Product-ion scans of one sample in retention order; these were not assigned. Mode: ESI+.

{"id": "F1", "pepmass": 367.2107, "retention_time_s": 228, "mz": [185.0959, 199.1495, 203.1420, 209.0397, 209.1354, 257.1475, 267.1729, 283.1712, 285.1869, 331.1909, 347.1854, 349.1972, 365.1927, 367.2064], "intensity": [20, 18, 18, 21, 21, 18, 18, 31, 25, 42, 27, 48, 50, 100]}

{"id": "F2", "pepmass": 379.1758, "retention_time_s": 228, "mz": [189.0942, 209.1370, 212.1276, 213.1017, 251.1440, 255.0856, 259.1724, 269.1567, 281.1545, 287.1083, 297.1482, 298.1477, 315.1638, 360.1771], "intensity": [39, 30, 26, 35, 26, 33, 26, 37, 35, 25, 100, 28, 48, 32]}

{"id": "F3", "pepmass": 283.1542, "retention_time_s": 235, "mz": [175.1506, 183.1091, 193.1260, 201.1273, 207.1144, 213.0980, 219.1365, 220.1440, 222.1380, 223.0874, 223.1142, 224.0863, 236.0904, 281.0956], "intensity": [26, 18, 22, 25, 25, 18, 100, 30, 21, 69, 20, 31, 37, 27]}

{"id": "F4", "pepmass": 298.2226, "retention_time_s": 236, "mz": [179.0644, 184.0715, 184.1365, 198.1246, 199.1327, 202.0620, 228.1500, 229.0960, 241.0633, 245.1207, 251.0341, 255.1753, 257.0636, 279.0909], "intensity": [46, 100, 45, 53, 56, 52, 45, 47, 50, 59, 44, 44, 42, 43]}

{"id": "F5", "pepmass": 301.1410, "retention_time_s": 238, "mz": [168.0902, 174.0650, 181.1052, 184.0228, 184.8650, 187.1504, 189.0963, 197.1481, 229.1192, 241.0807, 268.1494, 283.1257, 283.2046, 299.1838], "intensity": [67, 65, 65, 95, 73, 81, 100, 84, 77, 71, 62, 63, 70, 64]}

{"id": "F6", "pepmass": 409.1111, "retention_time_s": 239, "mz": [183.0215, 189.1037, 215.1079, 240.1501, 283.1700, 285.1860, 287.0836, 289.0694, 307.1856, 329.3319, 344.1147, 349.0923, 407.2026, 409.1140], "intensity": [10, 10, 12, 10, 14, 11, 13, 31, 11, 10, 10, 11, 14, 100]}

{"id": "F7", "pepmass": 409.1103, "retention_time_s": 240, "mz": [198.1005, 205.0839, 215.1034, 243.0499, 260.0896, 289.0652, 325.0617, 327.1612, 330.1624, 349.0884, 349.1145, 407.2061, 407.2350, 409.1069], "intensity": [5, 5, 5, 14, 8, 14, 6, 6, 8, 9, 6, 7, 5, 100]}

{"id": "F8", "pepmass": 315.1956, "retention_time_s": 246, "mz": [169.1001, 181.1010, 183.1185, 187.1145, 193.1245, 197.1283, 199.1095, 206.1105, 209.1266, 211.1119, 211.1439, 251.1695, 267.1709, 269.1164], "intensity": [23, 45, 39, 40, 23, 28, 46, 29, 27, 100, 39, 30, 30, 24]}

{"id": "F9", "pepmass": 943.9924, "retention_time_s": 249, "mz": [429.1888, 446.1793, 453.2459, 469.1519, 493.1313, 528.2374, 543.0832, 549.1461, 553.7548, 571.1060, 583.6490, 698.2215, 839.4434, 943.9935], "intensity": [23, 22, 21, 24, 23, 20, 20, 31, 22, 28, 21, 21, 21, 100]}

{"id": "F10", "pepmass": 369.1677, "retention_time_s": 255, "mz": [181.1052, 199.1519, 201.0883, 202.0892, 213.0872, 227.1445, 228.1542, 243.1703, 269.1883, 285.1841, 288.2068, 291.1560, 367.2055, 369.1646], "intensity": [24, 40, 25, 27, 29, 28, 19, 20, 32, 44, 20, 24, 48, 100]}

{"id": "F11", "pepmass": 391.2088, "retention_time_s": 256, "mz": [175.0624, 185.1449, 197.1325, 205.0997, 217.1396, 255.1360, 289.0967, 313.0854, 327.1230, 371.1857, 374.1982, 389.1995, 389.2412, 391.2121], "intensity": [13, 15, 14, 13, 13, 15, 13, 13, 13, 15, 13, 13, 22, 100]}

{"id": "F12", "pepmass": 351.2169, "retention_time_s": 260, "mz": [211.1462, 227.1438, 245.1507, 255.1775, 269.1900, 285.1800, 287.2036, 288.2014, 303.1924, 305.2113, 315.1930, 333.2040, 334.2094, 351.2195], "intensity": [39, 41, 65, 61, 88, 51, 73, 44, 47, 48, 95, 100, 66, 94]}

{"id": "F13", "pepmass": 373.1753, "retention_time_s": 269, "mz": [181.0365, 183.1672, 189.1319, 197.1346, 210.9984, 213.1496, 232.1326, 253.1719, 265.0847, 269.1865, 270.1049, 297.0669, 311.0781, 319.2245], "intensity": [100, 84, 78, 91, 92, 91, 77, 87, 78, 91, 93, 80, 79, 83]}

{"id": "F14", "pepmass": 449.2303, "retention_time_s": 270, "mz": [225.0957, 251.1402, 273.0701, 297.1474, 298.1450, 313.0916, 313.1454, 325.1508, 331.1307, 342.1411, 354.1648, 355.1796, 382.1565, 414.1803], "intensity": [8, 9, 10, 100, 12, 9, 9, 15, 11, 10, 16, 17, 9, 12]}

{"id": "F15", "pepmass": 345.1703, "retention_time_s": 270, "mz": [177.0777, 209.1311, 215.1053, 225.0915, 235.1491, 253.1255, 267.1356, 269.1585, 277.1429, 281.1563, 299.1639, 301.1823, 314.1749, 345.1671], "intensity": [29, 26, 29, 100, 63, 27, 28, 37, 26, 60, 32, 29, 27, 77]}

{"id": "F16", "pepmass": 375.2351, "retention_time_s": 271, "mz": [177.0746, 178.9996, 196.0289, 200.0579, 235.2025, 237.0805, 237.1532, 243.1064, 243.1753, 245.1176, 255.0975, 358.1721, 373.1974, 375.2351], "intensity": [14, 17, 20, 15, 16, 17, 17, 35, 15, 28, 19, 42, 35, 100]}

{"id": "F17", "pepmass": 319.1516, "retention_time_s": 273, "mz": [183.1172, 189.0548, 190.0593, 191.0635, 194.1109, 201.0545, 209.1363, 215.0698, 216.0735, 221.1530, 227.1476, 253.1210, 271.1410, 317.2017], "intensity": [5, 100, 15, 5, 4, 37, 5, 61, 11, 4, 4, 12, 4, 6]}

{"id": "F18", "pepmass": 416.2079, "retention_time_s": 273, "mz": [181.1011, 184.0780, 193.1220, 200.0772, 213.0887, 225.0940, 253.1677, 254.1615, 279.0834, 299.1649, 300.1662, 303.1624, 312.1984, 383.1174], "intensity": [11, 10, 14, 11, 22, 26, 12, 16, 11, 100, 27, 10, 11, 10]}

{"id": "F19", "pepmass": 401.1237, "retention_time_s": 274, "mz": [184.0691, 187.1449, 197.1162, 197.1391, 211.1382, 226.1404, 261.0777, 262.0814, 262.1243, 265.1553, 279.0860, 280.0900, 283.1714, 285.1873], "intensity": [17, 27, 15, 16, 19, 18, 100, 33, 20, 21, 56, 21, 60, 21]}

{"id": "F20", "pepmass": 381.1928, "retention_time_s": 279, "mz": [183.1197, 215.0933, 217.1009, 218.1038, 225.1652, 243.1734, 253.1629, 254.1623, 271.1666, 281.1552, 299.1624, 301.1830, 327.1601, 379.1538], "intensity": [19, 20, 29, 26, 21, 28, 30, 22, 37, 85, 69, 19, 46, 100]}

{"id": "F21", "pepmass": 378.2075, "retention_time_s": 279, "mz": [202.0759, 207.1147, 215.0875, 217.1012, 218.1069, 219.1080, 241.1275, 243.0804, 261.0896, 281.1530, 299.1660, 324.0750, 327.1539, 359.2181], "intensity": [23, 12, 100, 75, 23, 10, 10, 23, 19, 33, 33, 9, 10, 9]}

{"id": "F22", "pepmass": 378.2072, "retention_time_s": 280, "mz": [181.1221, 215.0854, 216.1229, 217.0994, 225.1313, 243.0824, 253.1577, 263.1246, 273.1913, 279.1343, 281.1485, 287.1055, 297.1465, 299.1649], "intensity": [26, 100, 21, 65, 22, 24, 28, 27, 19, 21, 28, 21, 27, 22]}

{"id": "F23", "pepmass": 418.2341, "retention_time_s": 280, "mz": [166.0815, 184.0795, 191.1465, 195.1179, 213.0904, 237.1669, 241.1484, 261.1503, 283.1685, 301.1813, 317.1720, 329.1702, 371.1464, 416.2062], "intensity": [12, 12, 13, 14, 100, 13, 19, 12, 33, 12, 13, 15, 11, 14]}

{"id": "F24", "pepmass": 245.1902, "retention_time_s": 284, "mz": [170.0990, 175.1121, 185.9862, 187.0829, 196.0868, 198.1019, 200.1539, 201.9178, 203.0760, 219.1715, 226.2140, 232.1134, 233.1196, 235.1459], "intensity": [37, 56, 56, 73, 55, 38, 37, 40, 49, 37, 100, 76, 88, 50]}

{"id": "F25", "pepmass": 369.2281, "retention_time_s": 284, "mz": [195.1164, 201.1654, 211.1510, 213.1264, 229.1539, 241.1922, 257.1868, 259.2062, 269.1906, 277.2148, 285.1836, 287.2017, 288.2091, 305.2094], "intensity": [23, 17, 21, 23, 18, 16, 27, 38, 94, 86, 19, 100, 42, 16]}

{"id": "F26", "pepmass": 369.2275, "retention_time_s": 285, "mz": [227.1726, 241.1996, 255.1706, 257.1902, 259.2048, 260.2085, 267.1739, 268.1763, 269.1893, 277.2145, 285.1887, 287.1987, 303.1922, 332.1953], "intensity": [20, 25, 17, 42, 34, 22, 32, 18, 41, 43, 62, 100, 20, 18]}

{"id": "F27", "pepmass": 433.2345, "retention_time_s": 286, "mz": [192.0675, 232.1522, 237.1577, 239.1181, 253.1597, 283.1664, 299.1653, 300.1672, 327.1628, 328.1634, 375.2139, 413.1629, 416.1987, 431.2387], "intensity": [13, 12, 13, 13, 34, 31, 100, 50, 29, 21, 15, 13, 15, 13]}

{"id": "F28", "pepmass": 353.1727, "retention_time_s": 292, "mz": [189.1285, 197.1326, 203.1170, 207.1193, 212.1548, 243.2118, 251.1772, 252.1838, 269.1946, 270.1944, 271.1979, 313.1798, 346.1761, 353.1685], "intensity": [20, 31, 17, 22, 23, 19, 40, 39, 60, 35, 29, 33, 18, 100]}

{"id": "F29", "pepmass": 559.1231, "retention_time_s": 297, "mz": [177.0226, 195.0290, 196.0301, 205.0990, 219.1482, 283.0611, 298.1149, 301.0708, 303.0827, 305.1774, 317.1754, 387.1477, 471.2831, 557.2971], "intensity": [32, 85, 30, 17, 15, 15, 20, 100, 16, 16, 23, 15, 17, 37]}

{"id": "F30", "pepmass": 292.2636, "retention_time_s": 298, "mz": [183.0851, 203.1424, 204.1469, 205.1528, 210.1466, 216.1231, 219.1754, 220.1773, 227.0936, 244.1079, 246.0203, 260.2019, 265.1095, 271.1801], "intensity": [3, 27, 4, 2, 2, 2, 100, 20, 2, 2, 3, 3, 2, 3]}

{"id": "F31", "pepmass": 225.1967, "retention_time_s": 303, "mz": [208.0296, 210.0023, 225.1958], "intensity": [14, 9, 100]}

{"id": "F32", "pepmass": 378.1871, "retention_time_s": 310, "mz": [189.1262, 200.1554, 225.1246, 230.0917, 244.1111, 245.1154, 257.1852, 270.1623, 293.1375, 315.1890, 347.1949, 360.1766, 361.1826, 378.1857], "intensity": [11, 12, 12, 14, 58, 11, 14, 13, 11, 12, 14, 22, 18, 100]}

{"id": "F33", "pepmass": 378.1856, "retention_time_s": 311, "mz": [169.0990, 195.0426, 197.0934, 208.0907, 217.1045, 221.1115, 225.1720, 231.1489, 243.1065, 244.1104, 245.1186, 278.1598, 360.1680, 378.1895], "intensity": [17, 15, 20, 16, 21, 15, 15, 26, 19, 37, 19, 14, 29, 100]}

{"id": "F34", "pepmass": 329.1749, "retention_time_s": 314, "mz": [189.0920, 201.0918, 202.0942, 213.0910, 225.0887, 227.1118, 230.1324, 237.1652, 246.1289, 265.1625, 268.1468, 283.1739, 284.1700, 311.1595], "intensity": [25, 32, 20, 41, 18, 25, 37, 17, 19, 26, 21, 100, 22, 22]}

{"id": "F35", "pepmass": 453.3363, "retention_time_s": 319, "mz": [189.1257, 201.1605, 229.1957, 255.2157, 267.2069, 293.2279, 313.2471, 348.2532, 351.1776, 389.3186, 407.3313, 435.3236, 451.2545, 453.3394], "intensity": [31, 38, 31, 38, 23, 31, 21, 23, 22, 27, 71, 74, 24, 100]}

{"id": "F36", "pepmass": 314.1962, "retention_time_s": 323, "mz": [175.1154, 199.1150, 211.1110, 213.0904, 225.1255, 227.1182, 239.1404, 240.1208, 240.1497, 250.0719, 251.1404, 253.0971, 267.1737, 269.1930], "intensity": [19, 20, 78, 29, 34, 19, 17, 22, 28, 20, 19, 21, 100, 44]}

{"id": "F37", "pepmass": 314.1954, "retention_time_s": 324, "mz": [185.1036, 187.1093, 197.0997, 199.0859, 199.1124, 211.1119, 221.1371, 227.1396, 237.1638, 253.1616, 267.1732, 268.1740, 269.1828, 296.1797], "intensity": [19, 14, 23, 13, 23, 92, 16, 24, 21, 21, 100, 12, 14, 13]}

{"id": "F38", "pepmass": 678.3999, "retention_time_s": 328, "mz": [195.1185, 227.1499, 239.1796, 285.1830, 286.1967, 348.2130, 349.2230, 369.1122, 429.2207, 441.1774, 461.1988, 481.1913, 675.3893, 676.4033], "intensity": [28, 23, 28, 100, 27, 59, 30, 29, 24, 23, 22, 21, 24, 30]}

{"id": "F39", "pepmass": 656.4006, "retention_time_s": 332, "mz": [289.2184, 290.2203, 300.2090, 337.1737, 339.1403, 339.1938, 340.1948, 341.1941, 355.1878, 357.2037, 358.2060, 359.2127, 653.3843, 654.3920], "intensity": [2, 3, 2, 2, 3, 100, 28, 2, 4, 88, 18, 3, 3, 2]}

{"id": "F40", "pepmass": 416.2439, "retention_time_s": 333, "mz": [173.0610, 231.1311, 231.1763, 239.1812, 277.0047, 285.1840, 286.1867, 299.1930, 302.2100, 355.1590, 362.1236, 384.3008, 391.1765, 401.1854], "intensity": [8, 10, 9, 11, 8, 100, 38, 10, 11, 19, 11, 8, 23, 11]}

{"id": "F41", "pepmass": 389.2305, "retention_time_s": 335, "mz": [189.1682, 213.0919, 259.1304, 263.1415, 285.1814, 287.1696, 297.1562, 306.1613, 313.1758, 334.1516, 344.1890, 374.1394, 387.2135, 389.2313], "intensity": [16, 14, 16, 18, 16, 15, 14, 13, 24, 26, 21, 17, 24, 100]}

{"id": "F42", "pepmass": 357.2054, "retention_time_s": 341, "mz": [182.1048, 192.0913, 235.0274, 237.1273, 246.1573, 260.1695, 263.1845, 269.1789, 276.1477, 300.1926, 319.2269, 338.2941, 339.1876, 351.1923], "intensity": [60, 63, 65, 57, 100, 92, 66, 58, 60, 62, 57, 57, 84, 55]}

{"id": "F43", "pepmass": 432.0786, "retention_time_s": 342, "mz": [171.1159, 199.1129, 221.1195, 283.1680, 308.1327, 331.1873, 343.0102, 361.0225, 362.0358, 363.0329, 379.0317, 380.0453, 401.1660, 429.2260], "intensity": [27, 26, 20, 27, 20, 22, 37, 43, 24, 35, 100, 32, 21, 34]}

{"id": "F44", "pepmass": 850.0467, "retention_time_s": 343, "mz": [184.0821, 216.9925, 223.1496, 231.1369, 355.0846, 356.0844, 443.2140, 561.1384, 568.3335, 679.2231, 807.9980, 809.0013, 847.1740, 848.1835], "intensity": [3, 3, 3, 4, 6, 4, 3, 12, 3, 3, 100, 14, 3, 3]}

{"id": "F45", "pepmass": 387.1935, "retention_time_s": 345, "mz": [175.0159, 193.9979, 227.0462, 231.0777, 232.0812, 246.2015, 257.1564, 275.0714, 285.1351, 285.1873, 293.1532, 331.1317, 332.1312, 371.1012], "intensity": [100, 5, 10, 21, 7, 5, 7, 22, 6, 5, 5, 76, 7, 6]}

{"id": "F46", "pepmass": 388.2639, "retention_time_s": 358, "mz": [173.1255, 209.0996, 223.1083, 224.1166, 244.1137, 265.1591, 266.1608, 267.1610, 269.1701, 327.1990, 329.1787, 343.2076, 344.2086, 371.1821], "intensity": [4, 7, 10, 4, 5, 100, 15, 6, 4, 7, 4, 39, 17, 5]}

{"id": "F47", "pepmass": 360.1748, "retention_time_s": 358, "mz": [198.1403, 216.0796, 225.1308, 229.2004, 235.1355, 239.1459, 244.1148, 245.1184, 246.1165, 255.1027, 266.2425, 313.2216, 358.2500, 360.1762], "intensity": [16, 14, 14, 14, 14, 27, 100, 22, 14, 15, 29, 25, 19, 71]}

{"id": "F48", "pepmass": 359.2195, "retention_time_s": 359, "mz": [181.1084, 191.1776, 197.0910, 227.0957, 242.0990, 243.1030, 244.1116, 313.2195, 334.1972, 343.1341, 348.1788, 349.2126, 350.2015, 351.1740], "intensity": [10, 9, 10, 9, 10, 15, 100, 23, 9, 10, 11, 22, 9, 10]}

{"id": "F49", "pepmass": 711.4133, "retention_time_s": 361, "mz": [184.0843, 205.0999, 247.8949, 261.1624, 359.2240, 367.2170, 375.1839, 381.2549, 393.2050, 411.2126, 495.2101, 667.4221, 708.4332, 709.4137], "intensity": [35, 30, 31, 33, 40, 30, 100, 45, 58, 34, 40, 35, 46, 34]}

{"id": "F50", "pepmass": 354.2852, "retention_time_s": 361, "mz": [160.0752, 171.1166, 188.1071, 189.1622, 193.1205, 219.0933, 245.2260, 255.2084, 256.2079, 273.2190, 291.2377, 294.1559, 302.2129, 319.1338], "intensity": [27, 20, 50, 27, 48, 72, 100, 27, 34, 58, 35, 22, 25, 26]}

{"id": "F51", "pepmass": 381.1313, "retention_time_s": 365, "mz": [183.1059, 204.1452, 210.1438, 212.0833, 225.0957, 225.1393, 258.1951, 268.1036, 271.1722, 281.1834, 287.1963, 291.2326, 356.2192, 381.1332], "intensity": [6, 4, 5, 4, 5, 4, 5, 4, 4, 7, 4, 11, 5, 100]}

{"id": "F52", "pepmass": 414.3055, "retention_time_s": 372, "mz": [183.1192, 211.1484, 231.0765, 244.0849, 245.0986, 267.1349, 349.2028, 357.2403, 361.1806, 367.2193, 379.2164, 380.2201, 383.2062, 397.2249], "intensity": [20, 19, 18, 19, 18, 19, 30, 21, 28, 21, 20, 26, 76, 100]}

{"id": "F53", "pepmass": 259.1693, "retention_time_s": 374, "mz": [167.0722, 168.0728, 179.9980, 181.1028, 182.1132, 183.1145, 195.0780, 200.1098, 205.0179, 217.0923, 222.9753, 232.1085, 233.1089, 259.1691], "intensity": [56, 70, 54, 60, 58, 100, 47, 69, 57, 58, 54, 96, 85, 55]}

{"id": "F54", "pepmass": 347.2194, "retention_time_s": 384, "mz": [185.0568, 189.0984, 199.0392, 223.1513, 226.9933, 243.2127, 251.1259, 272.1424, 289.1132, 302.2246, 304.1594, 309.2991, 330.2094, 335.1660], "intensity": [40, 38, 39, 53, 57, 41, 52, 100, 39, 61, 39, 49, 57, 82]}

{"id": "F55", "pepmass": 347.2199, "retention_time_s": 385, "mz": [175.1097, 192.1094, 197.1475, 228.0930, 229.2008, 235.2419, 241.1111, 247.0721, 256.1055, 271.1135, 271.2068, 272.1463, 281.1443, 335.1715], "intensity": [32, 32, 48, 31, 31, 50, 40, 47, 45, 32, 72, 100, 32, 39]}

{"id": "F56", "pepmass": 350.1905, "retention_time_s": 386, "mz": [236.1154, 246.0930, 246.1290, 271.2075, 272.1393, 304.2210, 330.2133, 331.1173, 334.1566, 335.1652, 336.1663, 348.2250, 348.2589, 350.1896], "intensity": [3, 3, 4, 3, 11, 3, 3, 2, 4, 8, 3, 3, 3, 100]}

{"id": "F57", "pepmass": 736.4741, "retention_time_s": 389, "mz": [175.1118, 184.0731, 219.1041, 221.1158, 229.0343, 247.1312, 279.1753, 362.1707, 563.5165, 686.4376, 703.4211, 715.3821, 733.4493, 734.3671], "intensity": [8, 100, 9, 10, 7, 10, 8, 8, 9, 25, 8, 12, 10, 8]}

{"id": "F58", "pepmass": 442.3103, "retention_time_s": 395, "mz": [265.1591, 266.1629, 343.2072, 344.2073, 362.1880, 401.1671, 419.1790, 437.1863], "intensity": [100, 18, 51, 11, 4, 3, 6, 3]}

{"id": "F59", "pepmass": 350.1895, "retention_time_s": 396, "mz": [183.0902, 193.0929, 200.0580, 209.1735, 223.0995, 226.1562, 260.1481, 260.1979, 261.1432, 270.1328, 272.1410, 273.2179, 335.1663, 350.1888], "intensity": [4, 5, 5, 5, 6, 4, 11, 4, 6, 9, 44, 5, 7, 100]}

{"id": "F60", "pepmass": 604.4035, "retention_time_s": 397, "mz": [272.2714, 282.1303, 300.1438, 301.1429, 311.1671, 314.2690, 318.1601, 362.3025, 392.3130, 409.2429, 410.3295, 520.2789, 555.3666, 601.3712], "intensity": [22, 25, 100, 32, 21, 35, 28, 25, 54, 21, 25, 30, 31, 27]}

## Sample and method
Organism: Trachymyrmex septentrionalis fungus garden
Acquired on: maXis
Extract: dichloromethane/methanol
Material: fungus garden
Method: C18 reversed phase, ESI, maXis Q-TOF
Project: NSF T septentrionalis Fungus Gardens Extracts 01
